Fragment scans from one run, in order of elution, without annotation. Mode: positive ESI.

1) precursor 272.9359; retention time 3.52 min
{"MZ": [158.131, 170.887, 219.744, 224.815, 255.172],
 "rel": [314, 413, 344, 321, 999]}

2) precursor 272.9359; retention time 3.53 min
{"MZ": [83.088, 114.136, 129.166, 142.059, 156.196, 171.052, 172.142, 175.173, 181.058, 191.010, 196.194, 197.114, 203.218, 209.216, 215.221, 217.204, 225.847, 230.178, 244.184, 254.296, 255.210, 256.235],
 "rel": [116, 75, 119, 119, 91, 65, 60, 85, 94, 141, 56, 100, 66, 71, 109, 79, 42, 47, 107, 121, 999, 285]}

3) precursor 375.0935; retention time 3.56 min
{"MZ": [125.132, 156.949, 164.930, 268.995, 270.992, 286.014, 287.007, 288.007, 289.003, 303.059, 359.065],
 "rel": [41, 71, 76, 43, 70, 51, 490, 260, 843, 62, 999]}

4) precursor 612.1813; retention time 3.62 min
{"MZ": [149.045, 167.055, 221.084, 222.085, 223.080, 239.095, 240.096, 241.091, 281.051, 283.048, 285.009, 286.010, 287.007, 299.062, 300.063, 301.059, 355.070, 356.071, 357.068, 402.983, 417.034, 420.993],
 "rel": [233, 74, 260, 73, 94, 173, 48, 79, 105, 82, 203, 90, 196, 155, 68, 131, 554, 355, 999, 136, 112, 87]}

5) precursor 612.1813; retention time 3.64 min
{"MZ": [355.107, 356.126, 357.099, 373.211, 579.163, 594.569, 595.401],
 "rel": [518, 369, 999, 83, 90, 85, 66]}

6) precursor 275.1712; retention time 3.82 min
{"MZ": [94.050, 112.084, 113.060, 114.063, 120.016, 194.125, 212.137, 215.141, 222.121, 240.132, 258.140],
 "rel": [157, 198, 278, 226, 215, 670, 477, 200, 629, 999, 238]}

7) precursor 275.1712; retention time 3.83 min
{"MZ": [59.047, 215.229, 217.185, 240.181, 257.209, 258.176],
 "rel": [672, 41, 46, 160, 279, 999]}

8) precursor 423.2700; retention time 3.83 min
{"MZ": [92.964, 96.031, 106.896, 133.086, 151.073, 157.031, 165.987, 181.083, 223.107, 236.254, 287.890, 368.051, 388.337, 413.497],
 "rel": [269, 314, 469, 999, 423, 301, 315, 358, 611, 312, 319, 334, 293, 383]}

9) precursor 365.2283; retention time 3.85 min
{"MZ": [92.007, 97.065, 103.077, 106.901, 123.081, 139.073, 151.073, 163.073, 183.098, 195.099, 219.150, 277.140, 292.036, 305.173, 307.152, 343.745, 360.650],
 "rel": [74, 101, 89, 115, 151, 184, 999, 169, 383, 586, 99, 99, 106, 114, 261, 104, 92]}

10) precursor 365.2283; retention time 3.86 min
{"MZ": [183.132, 203.100, 227.187, 246.928, 249.197, 259.137, 281.140, 290.186, 291.282, 302.254, 303.357, 305.176, 306.163, 307.068, 319.313, 321.152, 323.071, 329.235, 333.222, 347.142, 348.197, 356.424],
 "rel": [207, 67, 330, 107, 67, 87, 59, 66, 164, 97, 59, 249, 59, 137, 114, 94, 57, 154, 366, 999, 215, 291]}

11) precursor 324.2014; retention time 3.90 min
{"MZ": [106.898, 117.155, 126.843, 140.143, 186.903, 215.073, 293.133, 293.174, 299.677, 309.964, 312.940],
 "rel": [73, 57, 48, 136, 53, 43, 999, 151, 61, 69, 58]}

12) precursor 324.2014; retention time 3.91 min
{"MZ": [138.121, 162.156, 227.248, 232.113, 237.230, 240.276, 247.217, 250.284, 251.298, 252.231, 264.294, 266.247, 267.242, 278.266, 280.181, 289.023, 292.251, 294.346, 305.231, 306.272, 307.258, 316.374],
 "rel": [112, 91, 90, 129, 98, 228, 97, 266, 166, 113, 331, 274, 129, 153, 97, 465, 397, 156, 100, 999, 636, 136]}

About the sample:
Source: Homo sapiens
MS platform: LTQ Orbitrap Velos
Material: primary lung fibroblasts
Time: 12 h
Method: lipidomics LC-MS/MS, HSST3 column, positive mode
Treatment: mock infection (control)
Study: Primary human fibroblasts Lipidome response to an icMERS coronavirus (GNPS)
Tags: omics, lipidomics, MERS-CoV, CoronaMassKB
